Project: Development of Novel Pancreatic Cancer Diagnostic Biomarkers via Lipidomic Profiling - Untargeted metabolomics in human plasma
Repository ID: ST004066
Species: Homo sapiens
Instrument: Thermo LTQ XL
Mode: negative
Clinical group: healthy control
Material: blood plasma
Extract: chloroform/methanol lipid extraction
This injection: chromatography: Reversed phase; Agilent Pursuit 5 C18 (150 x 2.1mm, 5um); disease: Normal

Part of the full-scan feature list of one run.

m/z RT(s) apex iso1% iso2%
105.0 137 1.9e5 - -
97.0 137 8.0e4 - -
175.0 140 3.6e5 - -
228.9 143 8.0e4 - -
267.1 147 1.3e5 - -
91.0 147 6.0e5 - -
119.9 147 5.8e4 - -
155.0 152 4.7e4 - -
242.9 153 1.2e5 - -
265.1 159 1.4e5 - -
233.2 161 3.1e5 - -
297.2 162 1.3e5 - -
277.1 166 5.5e4 - -
113.0 168 1.2e6 - -
89.0 168 7.8e4 - -
215.2 168 6.5e4 - -
159.0 170 8.9e4 - -
229.2 172 5.3e4 - -
321.2 173 6.8e4 - -
239.0 174 6.6e4 - -
311.2 178 5.9e5 - -
181.0 178 2.3e5 - -
312.2 179 9.2e4 - -
91.0 183 4.6e5 - -
391.3 186 6.2e6 26 3
427.3 186 1.1e6 25 -
429.3 186 3.7e5 21 -
449.3 186 2.0e5 - -
454.3 186 1.2e5 - -
459.3 186 3.6e5 26 -
241.2 191 9.8e4 - -
325.2 192 6.5e5 18 -
293.2 192 1.1e5 - -
105.0 192 1.0e5 - -
164.9 192 6.2e4 - -
250.1 193 7.2e5 15 -
242.9 197 8.8e4 - -
238.9 197 8.6e4 - -
249.0 198 1.7e5 - -
229.2 198 7.0e4 - -
159.0 198 5.7e4 - -
277.2 200 1.5e5 - -
315.1 200 8.6e4 - -
323.2 200 4.7e5 - -
313.1 200 2.3e5 - -
297.2 202 5.7e4 - -
170.9 202 5.5e4 - -
339.2 205 5.6e5 19 -
407.2 205 4.4e4 - -
243.2 208 1.3e5 - -
257.2 208 1.0e5 - -
512.3 213 3.1e5 23 -
586.3 213 1.7e5 - -
91.0 214 3.3e5 - -
271.2 214 1.1e5 - -
173.1 214 1.1e5 - -
201.1 214 5.2e4 - -
159.0 214 4.8e4 - -
105.0 215 6.0e4 - -
238.9 216 5.6e4 - -
378.2 219 9.1e4 - -
538.3 220 3.5e5 25 -
473.3 221 9.6e5 32 -
269.2 222 5.2e4 - -
249.1 225 2.2e5 - -
297.2 225 9.3e4 - -
201.1 225 5.0e4 - -
612.3 227 1.6e5 - -
524.3 228 2.2e5 - -
588.3 229 2.4e5 30 -
145.1 229 5.5e4 - -
500.3 229 1.6e5 - -
295.2 230 7.5e4 - -
564.3 231 1.2e6 28 6
632.3 231 5.6e4 - -
554.3 231 7.4e4 - -
476.3 232 2.4e5 22 -
285.2 233 1.2e5 - -
159.1 234 4.7e4 - -
333.2 236 8.0e4 - -
379.2 237 3.8e5 - -
369.2 237 8.7e4 - -
608.3 237 8.2e4 - -
313.3 238 8.1e4 - -
249.0 238 7.0e4 - -
175.0 238 5.3e4 - -
590.3 240 6.8e4 - -
566.3 240 6.4e4 - -
530.3 242 1.3e5 25 30
540.3 243 3.5e6 27 5
480.3 243 4.6e4 - -
452.3 244 1.8e5 21 -
339.2 246 9.3e5 25 -
297.2 248 1.4e5 - -
313.3 248 9.8e4 - -
145.1 249 4.8e4 - -
566.3 249 8.5e5 28 -
478.3 249 8.8e4 - -
556.3 249 6.3e4 - -
187.1 250 6.6e4 - -
